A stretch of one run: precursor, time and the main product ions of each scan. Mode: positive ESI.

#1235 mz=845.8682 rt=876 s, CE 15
843.6154,81 841.7103,60 836.1501,54 834.4076,49
827.9921,46 814.0100,44 813.5696,45 812.9926,54
802.8610,45 802.7983,47 787.7373,57 785.6744,57
769.8784,52 767.0416,55 765.8799,54 744.2211,54
743.3853,52 740.6489,60 147.0770,46 129.1024,100
110.0709,88 104.0532,45

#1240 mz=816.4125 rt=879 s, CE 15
808.2903,30 807.5366,32 799.1738,49 792.7879,43
792.2635,32 791.5911,31 788.8322,54 769.3376,29
768.4767,44 767.6626,33 766.7742,34 761.7552,39
738.6782,32 736.1678,29 727.2226,29 605.7281,31
450.7239,29 252.1316,37 164.9269,40 129.1011,100
120.0787,42 110.0697,42

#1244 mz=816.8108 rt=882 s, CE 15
814.9441,86 814.6255,37 799.0641,63 787.6611,39
781.3688,52 710.1966,50 660.5555,40 562.2809,49
537.0121,40 516.5662,44 389.2831,54 271.2822,38
193.7822,45 159.0911,41 153.9691,40 138.1359,46
136.0769,59 135.9535,41 129.1036,100 120.0813,41
116.1231,43 101.8704,41

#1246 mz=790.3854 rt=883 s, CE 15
790.3839,74 788.5204,66 783.6247,47 780.8834,54
779.4188,71 773.1147,50 772.7367,84 762.6532,98
754.1249,53 735.7651,60 730.8758,55 722.0814,48
720.9946,61 651.0428,45 627.8486,52 226.1194,62
212.1025,56 136.0747,75 129.1015,100 120.0815,72
116.0730,53 110.0744,48

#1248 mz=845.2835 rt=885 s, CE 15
843.4669,81 843.0128,94 840.4246,62 837.4282,79
834.9206,69 832.0398,57 829.6677,57 823.4053,52
806.4247,63 803.9568,86 801.6746,59 786.3401,51
739.5474,55 739.1057,50 732.4271,69 675.0272,54
562.2870,60 186.1236,57 183.1501,57 129.1044,74
120.0825,53 110.0694,100

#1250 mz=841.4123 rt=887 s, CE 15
838.5505,86 832.9083,60 827.4365,93 820.7067,68
819.6653,63 817.5596,57 814.9765,72 813.5459,99
786.2330,58 783.5327,93 782.7864,74 744.9261,73
705.7482,69 628.7012,58 381.7958,78 244.2303,56
171.2170,90 148.9290,70 141.0099,76 136.0763,78
126.9864,100 120.0818,80

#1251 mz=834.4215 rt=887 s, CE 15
834.4243,40 821.5021,45 816.2470,47 809.2369,58
807.4175,73 772.4138,49 768.9554,51 744.6777,42
727.5433,71 504.2084,57 408.7322,41 357.0750,46
357.0653,41 355.0707,74 355.0639,58 341.0130,41
281.0505,72 266.9991,41 223.0831,49 147.0647,97
141.1653,42 129.1031,100

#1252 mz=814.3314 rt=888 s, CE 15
812.4070,36 812.2120,34 811.9578,31 809.3989,35
805.1260,30 804.7711,42 798.9075,32 797.6694,51
784.2839,46 777.2604,37 775.9490,35 764.8027,40
737.9323,31 720.7952,33 644.3442,41 432.2260,38
159.0906,40 153.1028,32 136.0753,34 129.1019,87
120.0801,100 110.0740,32

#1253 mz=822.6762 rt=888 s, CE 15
820.9384,55 820.4084,37 817.9855,38 811.0553,34
808.1443,33 799.0350,34 795.1622,52 786.5677,33
777.4007,63 750.8034,36 736.7986,46 729.3755,48
705.3870,38 692.0909,39 688.7798,43 676.3518,35
187.1424,35 136.0756,85 129.1026,90 129.0982,37
120.0810,100 110.0705,43

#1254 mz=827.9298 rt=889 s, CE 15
827.9399,58 827.9175,57 823.0671,38 815.2141,42
813.4037,41 810.2878,44 810.1066,48 802.1398,43
800.7684,45 791.3953,48 783.5391,37 778.4017,39
726.0020,39 587.2740,38 197.1319,35 162.0741,74
145.0486,59 144.0669,43 129.1021,100 127.0402,40
126.0559,61 120.0814,81

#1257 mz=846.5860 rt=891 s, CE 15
844.5821,23 843.7328,54 843.3032,34 842.1587,58
839.7751,27 838.8710,35 832.3120,28 830.6733,36
828.3984,29 818.9296,24 816.9463,25 813.4208,23
801.4056,35 791.2549,41 791.2372,100 509.1411,28
312.1605,33 191.2210,36 136.0777,27 129.1016,33
110.0698,24 101.0722,27

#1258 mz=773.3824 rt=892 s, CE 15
773.3882,63 764.1686,52 763.9351,69 754.3948,34
745.8847,34 745.5431,42 742.2522,47 728.5067,33
728.3771,38 715.2496,35 697.9946,44 694.9814,100
656.3654,35 629.3072,36 524.2385,44 307.2672,42
231.0419,38 130.0510,51 129.1045,43 129.1004,54
120.0823,48 110.0731,55

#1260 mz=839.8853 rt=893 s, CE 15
832.9456,76 821.1779,41 816.6351,36 811.2021,51
801.6053,62 798.9937,39 798.6550,41 798.6174,42
797.4437,42 790.2399,49 776.8934,72 746.5754,64
711.0601,55 709.3394,39 701.3472,42 694.7708,42
572.3799,50 239.1514,36 136.0752,47 129.1043,44
129.1009,61 110.0716,100

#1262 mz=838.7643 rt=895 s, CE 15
829.3508,71 828.3935,76 826.1863,51 819.5234,52
814.2596,100 813.5840,54 812.1224,50 764.9639,54
727.4838,51 349.7547,51 329.2591,78 276.1502,85
264.9398,57 224.0917,58 185.1239,71 172.8566,64
168.9197,50 125.0217,54 120.0801,81 115.9071,50
110.0715,78 100.0454,63

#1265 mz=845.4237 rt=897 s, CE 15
843.1419,59 842.9319,91 842.8322,91 841.7653,100
835.8400,58 832.3621,78 830.4227,73 816.8262,67
803.5536,58 803.1944,70 803.0769,76 802.7883,59
711.8670,55 692.9103,55 641.5834,54 605.5531,58
588.3400,55 275.1572,91 159.0909,55 136.0742,54
129.1011,72 110.0703,91

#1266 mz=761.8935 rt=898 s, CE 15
759.2464,66 758.5548,32 751.7039,40 746.4229,33
742.8054,47 739.7118,34 723.9784,44 723.3537,41
708.0507,42 705.1320,34 704.4111,32 693.0535,65
343.0117,93 283.0448,70 282.0501,54 281.0498,37
159.0928,47 147.0671,42 136.0774,50 129.1013,71
120.0802,49 110.0709,100

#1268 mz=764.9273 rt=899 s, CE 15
764.9260,86 755.5939,29 745.9318,24 735.3782,24
727.9970,25 654.3112,33 612.3806,29 583.2963,26
550.2953,26 447.7820,26 297.1943,25 246.9221,24
233.0912,26 229.0724,46 163.0777,28 147.1266,29
142.0912,28 136.0739,32 129.1022,100 110.0715,49
110.0221,34 107.0726,44

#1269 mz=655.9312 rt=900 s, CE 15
653.7891,35 651.6970,40 640.0534,40 613.3222,38
592.3271,37 528.9510,36 511.3445,39 483.1155,69
468.1304,37 467.1332,74 427.2411,57 427.1790,36
269.1017,77 267.9639,39 241.1595,40 211.1044,43
196.0623,36 195.0772,44 189.7979,61 142.0449,36
129.1051,48 129.1005,100

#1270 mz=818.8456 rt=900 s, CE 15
816.3697,55 813.6277,62 812.6809,62 811.5215,65
810.7737,83 808.0019,69 802.3666,51 801.3333,55
800.7867,72 797.4597,63 791.3630,84 789.1077,64
777.5607,58 769.7089,58 725.9321,72 658.8167,54
632.0566,56 240.1338,54 155.0808,54 136.0757,95
129.1038,100 120.0807,75

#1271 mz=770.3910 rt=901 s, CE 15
770.3900,76 765.5649,64 760.1489,72 759.2468,63
756.6532,71 755.6676,68 745.2200,60 745.0767,62
745.0651,61 743.8773,91 739.1454,94 706.8594,78
692.3527,68 661.3480,70 491.2219,100 400.3591,86
240.1354,70 138.0538,63 136.0803,63 136.0753,81
129.1049,82 129.1007,63

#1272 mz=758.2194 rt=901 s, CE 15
745.0648,7 705.1850,5 503.1022,10 429.0844,9
415.0382,12 355.0762,7 355.0660,10 342.0143,8
341.0179,39 326.9672,16 324.9803,5 283.0484,13
282.0488,30 281.0513,100 266.9993,8 222.0841,5
221.0882,8 221.0815,12 207.0341,23 149.0441,7
147.0678,9 147.0638,6

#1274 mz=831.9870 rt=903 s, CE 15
830.4108,27 820.8834,22 794.8928,38 357.0641,31
356.0731,34 355.0717,96 355.0566,23 341.0130,38
300.1050,28 282.0525,32 281.0522,100 271.9214,26
221.0876,31 221.0821,48 207.0309,27 147.0652,37
129.1046,21 126.0560,21 120.0817,38 112.0813,33
110.8969,22 103.0168,31

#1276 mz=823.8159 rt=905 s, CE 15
820.4358,40 806.4248,58 800.4096,49 793.3511,50
789.7430,41 787.4482,38 776.6166,48 774.7905,42
766.6300,39 763.5285,63 744.1408,40 742.3654,46
736.8791,51 728.1522,42 714.7172,44 697.8664,81
657.0950,53 598.8222,42 240.1319,50 159.0945,52
129.1024,100 120.0819,50

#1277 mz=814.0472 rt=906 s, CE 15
803.3120,21 793.9102,21 793.3260,16 789.3981,18
784.0568,17 780.3546,19 772.5253,17 768.0816,25
757.8442,29 756.3806,17 741.3685,19 706.0894,23
700.3748,19 694.3415,22 687.3681,18 676.3555,19
644.3423,23 226.1176,23 199.1073,19 167.1206,18
129.1031,100 120.0793,37

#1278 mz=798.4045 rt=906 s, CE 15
798.4003,100 794.5371,34 794.3998,39 793.9020,47
789.0792,46 783.7393,43 747.9805,45 741.6382,41
738.9332,46 737.3729,42 714.5826,41 689.3268,36
633.9635,37 513.7349,45 435.2534,35 308.1768,34
247.0872,36 241.1062,34 129.1013,53 120.0802,41
110.0717,46 101.0731,39

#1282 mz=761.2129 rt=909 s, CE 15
761.2123,20 750.2896,24 733.4949,20 357.0674,26
355.0671,23 344.0123,31 343.0239,22 343.0149,28
342.0186,23 341.0199,27 283.0545,38 283.0478,31
282.0515,93 281.0500,100 266.9978,27 223.0860,22
221.0844,26 209.0282,27 207.0327,22 147.0652,38
129.1022,26 110.0723,24

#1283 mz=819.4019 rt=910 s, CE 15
819.3998,55 816.1049,35 796.4324,35 786.4149,75
777.1519,40 775.4251,41 775.0795,86 769.0700,52
767.1950,39 759.7001,51 758.3765,35 735.1833,39
728.1743,38 723.0740,40 720.3152,49 659.8686,42
426.2032,48 226.1147,48 136.0757,46 129.1015,100
120.0790,79 110.0720,36

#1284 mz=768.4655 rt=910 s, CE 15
755.3961,66 749.4012,40 746.5549,45 741.8519,100
735.7269,36 734.5316,50 728.3969,41 722.7604,40
713.7478,47 713.3387,54 710.7363,43 691.3362,42
667.3431,45 656.3624,55 644.1739,51 621.1662,71
620.5354,69 283.0217,37 201.1218,42 129.1045,80
120.0819,39 110.0720,77

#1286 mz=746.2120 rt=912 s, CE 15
739.5251,20 720.4070,21 704.3124,22 686.8599,21
686.7777,22 686.3639,38 644.3481,23 644.3381,41
226.1556,23 226.1200,26 216.0948,20 206.0828,35
199.1071,20 159.8684,55 156.0851,25 136.0757,25
129.1029,100 120.0825,40 120.0785,43 110.1062,20
101.9897,19 100.0875,20

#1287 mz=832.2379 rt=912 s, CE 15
832.2310,12 429.0899,11 415.0325,11 400.9803,11
357.0646,14 356.0775,7 356.0674,30 355.0689,100
342.0189,13 341.0179,27 341.0102,9 326.9635,16
283.0468,6 282.0524,19 281.0516,81 268.0007,13
266.9999,40 222.0831,12 221.0845,59 207.0335,14
207.0287,10 147.0663,19

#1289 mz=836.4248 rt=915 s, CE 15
836.4216,21 829.2062,17 819.3917,22 359.0625,21
358.0722,18 358.0621,28 357.0662,100 356.0734,24
356.0641,36 355.0733,51 342.0201,20 341.0139,17
328.9669,23 284.0494,22 283.0547,35 283.0461,38
281.0522,48 269.0005,27 266.9966,18 223.0846,22
222.0859,33 221.0844,32

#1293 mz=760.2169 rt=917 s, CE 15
760.2136,12 430.0870,9 429.0858,9 417.0370,12
416.0387,9 415.0359,9 356.0718,8 355.0710,22
343.0164,29 342.0166,32 341.0168,40 327.9655,12
326.9705,9 283.0485,55 282.0515,44 281.0505,100
267.0009,12 222.0838,11 221.0846,29 207.0317,19
148.0663,8 147.0658,33

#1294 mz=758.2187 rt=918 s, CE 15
758.2099,6 503.1005,6 430.0884,7 429.0870,11
416.0362,5 415.0355,16 355.0693,19 343.0164,7
342.0173,13 341.0169,50 327.9648,5 326.9671,13
283.0472,11 282.0518,27 281.0506,100 266.9980,13
222.0858,8 221.0847,27 207.0334,12 207.0289,6
149.0445,7 147.0655,25

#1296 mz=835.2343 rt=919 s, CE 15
835.2461,14 358.0669,29 357.0738,30 357.0638,58
356.0706,78 355.0688,100 343.0174,22 343.0104,12
342.0173,34 341.0177,28 283.0471,42 282.0537,45
281.0512,87 268.9931,24 267.9982,23 266.9992,44
223.0817,23 222.0849,25 221.0843,49 207.0324,39
148.0665,12 147.0663,32

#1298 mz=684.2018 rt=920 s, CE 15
431.0919,6 431.0819,7 430.0883,19 429.0882,52
401.9808,6 400.9792,19 356.0724,8 355.0768,10
355.0665,29 343.0159,24 342.0189,34 341.0163,100
324.9809,9 281.0514,24 266.9990,26 222.0861,9
221.0850,44 208.0327,7 207.0329,39 149.0449,6
148.0686,6 147.0662,20

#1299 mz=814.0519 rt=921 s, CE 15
812.1422,78 806.4030,42 798.7472,61 792.1899,43
788.1718,51 779.9164,44 766.0005,38 765.3788,42
744.7918,39 735.5507,39 703.3748,38 686.7813,75
686.6075,49 686.5851,65 684.8002,52 655.8583,57
655.3744,39 372.1887,48 365.1704,47 239.1496,47
199.1064,100 103.9144,44

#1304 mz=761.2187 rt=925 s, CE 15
761.2294,14 463.7478,15 418.0320,15 417.0352,24
355.0690,14 344.0145,17 343.0189,30 343.0104,22
342.0173,33 341.0149,42 328.9615,16 326.9689,17
284.0515,19 283.0486,100 283.0407,22 282.0518,76
281.0509,100 221.0839,33 207.0335,30 149.0625,17
148.0660,17 147.0654,49

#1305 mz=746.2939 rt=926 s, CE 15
739.6717,28 735.4005,30 718.5500,36 711.9200,31
708.1357,29 703.6473,50 698.1534,44 686.8892,29
683.3655,40 654.6313,32 644.8403,35 624.3480,81
624.1471,48 618.4624,37 585.9872,31 572.8962,42
226.1612,30 138.0547,27 129.1050,50 129.1006,70
126.0552,32 120.0823,100

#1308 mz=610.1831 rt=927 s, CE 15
400.9876,13 357.0737,13 357.0624,17 356.0745,18
356.0641,13 355.0688,100 282.0550,12 282.0441,9
281.0551,27 281.0469,29 268.9979,17 268.0026,13
267.0039,29 266.9951,45 235.0190,16 231.0445,18
231.0379,20 221.0913,10 221.0840,63 207.0319,13
147.0669,27 130.0507,15

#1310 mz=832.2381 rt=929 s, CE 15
832.2370,12 429.0873,8 415.0363,13 400.9823,9
357.0663,18 356.0700,33 355.0691,100 343.0157,5
342.0162,9 341.0168,28 327.9657,5 326.9665,13
283.0496,10 282.0511,21 281.0504,73 268.9971,5
266.9989,34 223.0815,6 222.0852,8 221.0845,49
207.0326,22 147.0659,23

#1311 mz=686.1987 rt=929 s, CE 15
431.0883,50 430.0872,34 429.0950,17 357.0668,38
356.0708,24 355.0708,19 343.0145,100 342.0186,72
342.0105,24 341.0210,40 341.0130,26 287.3175,37
281.0501,36 269.0013,18 266.9977,22 223.0816,25
221.0827,47 209.0280,18 208.0319,17 207.0335,48
147.0689,33 147.0636,21

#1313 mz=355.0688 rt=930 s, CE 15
341.2757,5 341.0120,12 339.1883,16 326.9713,10
286.0056,9 269.0004,15 268.9768,7 268.0023,21
267.9945,9 266.9990,100 254.9292,5 252.9696,5
252.9626,5 251.9636,6 250.9674,55 222.9320,8
218.1607,5 198.1315,5 180.1372,7 159.0960,5
154.0889,5 145.0736,5

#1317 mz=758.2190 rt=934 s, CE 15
758.2171,6 504.1033,7 503.1078,10 429.0889,14
416.0362,8 415.0378,14 415.0291,5 355.0688,14
343.0161,7 342.0181,14 341.0179,45 326.9649,15
283.0544,6 283.0454,8 282.0514,28 281.0508,100
266.9969,6 221.0847,30 207.0325,19 149.0450,6
148.0660,5 147.0661,29

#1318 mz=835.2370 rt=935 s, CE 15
358.0691,27 357.0678,97 356.0702,65 355.0692,100
343.0143,31 342.0223,15 342.0144,14 341.0193,17
326.9664,14 283.0504,67 282.0544,15 282.0470,29
281.0506,90 268.9963,26 267.9987,20 267.0036,18
266.9969,30 223.0841,28 222.0847,21 221.0844,68
207.0323,29 147.0664,21

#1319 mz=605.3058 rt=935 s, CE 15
605.3079,100 597.8044,13 597.2950,16 596.7903,35
591.6440,10 590.5769,14 552.3311,10 548.7846,10
546.7666,13 521.2752,13 497.7219,23 495.2654,51
400.1497,12 343.2123,15 327.0799,11 266.2552,17
227.0789,10 208.0697,16 198.1069,13 197.1039,16
182.0945,11 120.0818,25

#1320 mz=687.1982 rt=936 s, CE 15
432.0899,21 431.0908,33 431.0797,26 430.0864,24
429.0961,20 358.0609,29 344.0182,25 343.0143,100
342.0213,41 341.0146,60 282.0510,29 281.0504,62
268.0005,22 266.9953,21 223.0831,41 222.0842,27
221.0836,96 207.0297,23 149.0606,25 148.0679,21
147.0647,24 138.0541,27

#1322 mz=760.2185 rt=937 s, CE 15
760.2156,9 504.1026,9 415.0351,9 357.0699,10
356.0704,9 355.0668,20 343.0153,19 342.0171,17
341.0190,31 328.9642,13 326.9694,9 284.0491,9
283.0482,32 282.0510,46 281.0504,100 266.9990,12
223.0813,10 222.0833,14 221.0830,29 207.0331,19
148.0666,9 147.0655,25

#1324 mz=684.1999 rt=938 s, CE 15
684.1993,5 431.0835,9 430.0864,17 429.0871,41
400.9807,9 357.0656,6 356.0694,10 355.0714,24
344.0135,5 343.0155,14 342.0174,22 341.0165,100
325.9892,4 324.9850,13 281.0511,24 268.9961,4
266.9995,25 222.0838,9 221.0846,32 207.0332,39
149.0449,6 147.0655,25

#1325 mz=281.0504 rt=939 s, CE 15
281.0533,61 267.0002,19 265.0208,68 250.9953,15
250.9687,40 249.9878,56 249.0008,15 248.9901,100
248.9845,92 246.0807,16 222.9373,17 207.0340,18
205.0183,58 202.0525,31 201.0535,24 201.0460,17
192.9817,31 191.0008,45 179.8071,99 179.0023,14
178.9644,49 164.9484,16

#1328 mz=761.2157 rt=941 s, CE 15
761.2166,14 506.1021,18 505.1071,14 432.0857,15
431.0853,21 417.0285,18 357.0703,19 356.0741,16
343.0171,43 342.0183,23 341.0175,28 284.0484,23
283.0481,76 282.0561,37 282.0489,40 281.0508,100
221.0831,19 208.0361,14 207.0342,15 207.0276,12
147.0679,28 147.0637,27

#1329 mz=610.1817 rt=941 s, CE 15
415.0343,7 400.9846,21 357.0662,10 356.0815,6
356.0724,17 356.0642,13 355.0700,100 326.9669,6
326.9598,6 285.0059,6 282.0527,18 281.0506,52
268.9954,9 267.9992,11 266.9984,55 250.9661,7
231.0435,18 222.0848,6 221.0855,48 177.0319,6
149.0446,5 147.0660,12

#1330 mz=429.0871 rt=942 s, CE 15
343.0232,8 343.0148,20 342.0186,24 342.0113,21
341.0281,17 341.0150,65 335.1907,7 326.9813,13
326.9681,10 325.9843,7 324.9900,36 324.9829,42
314.9375,7 312.3007,10 311.2893,10 270.1371,7
213.7614,13 207.0364,7 207.0287,10 149.0453,16
147.0653,100 136.0637,12

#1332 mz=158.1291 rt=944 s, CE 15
144.0768,48 112.0871,72 111.0685,100 100.3441,48

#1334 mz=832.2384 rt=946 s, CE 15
832.2394,14 503.1036,5 429.0810,4 415.0429,4
415.0326,6 400.9831,9 357.0674,16 356.0701,31
355.0690,100 342.0164,8 341.0181,24 326.9652,7
283.0517,7 282.0511,21 281.0506,64 267.9991,8
266.9980,36 222.0856,9 221.0841,45 208.0341,4
207.0314,19 147.0656,19

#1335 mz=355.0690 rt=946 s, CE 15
355.0672,6 341.0175,9 326.9652,10 324.9874,29
318.2874,5 314.9305,9 310.3097,5 296.9172,6
287.0139,5 268.9985,11 268.0015,22 267.0001,62
266.9934,24 252.9660,21 251.9731,12 251.9658,17
250.9674,100 222.9357,19 179.9633,8 178.9694,5
178.9639,22 174.9744,7

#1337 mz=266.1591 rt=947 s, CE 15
266.1588,100 253.9443,7 252.9462,11 251.9864,5
250.9854,6 250.9660,19 248.9884,10 236.1421,7
224.9104,7 211.9153,9 203.0016,5 197.1513,7
195.0762,6 192.9796,9 180.9967,5 179.0033,12
178.9962,6 178.9670,11 178.9610,6 135.9915,6
120.9785,7 104.1056,50

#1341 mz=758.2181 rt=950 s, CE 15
758.2144,8 503.1043,11 430.0848,4 429.0877,14
416.0363,7 415.0372,12 356.0693,4 355.0700,16
343.0140,7 342.0183,13 341.0168,40 326.9666,16
324.9850,7 283.0486,13 282.0509,26 281.0509,100
266.9979,10 221.0844,25 208.0329,4 207.0324,17
149.0454,5 147.0665,26

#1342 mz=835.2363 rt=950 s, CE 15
835.2358,16 565.5172,15 563.5099,24 563.4962,18
358.0709,26 357.0669,100 356.0700,77 355.0700,83
343.0131,25 342.0205,24 341.0136,25 326.9684,16
283.0485,79 282.0553,40 282.0491,32 281.0509,91
267.9987,18 267.0007,39 222.0883,22 221.0862,58
207.0312,26 147.0656,33

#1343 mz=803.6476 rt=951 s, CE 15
803.6479,100 776.6530,5 753.0386,4 609.5610,6
564.4805,5 549.4967,4 549.4812,5 547.4667,4
537.4888,4 535.4781,17 535.4619,9 533.4539,7
509.4507,6 447.4754,8 356.0727,6 336.4068,5
328.2238,4 313.2787,5 255.2355,5 224.2447,4
198.1145,4 151.0736,4

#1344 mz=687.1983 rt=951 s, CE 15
468.1807,55 432.0883,24 431.0861,54 402.9744,18
357.0677,23 345.0110,23 344.0157,51 343.0139,100
342.0164,59 341.0208,53 341.0129,36 326.9824,25
283.0466,29 281.0468,26 267.9990,25 266.9981,47
223.0835,38 222.0833,32 221.0861,44 207.0350,34
207.0278,20 147.0670,27

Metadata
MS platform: Waters SYNAPT G2-S
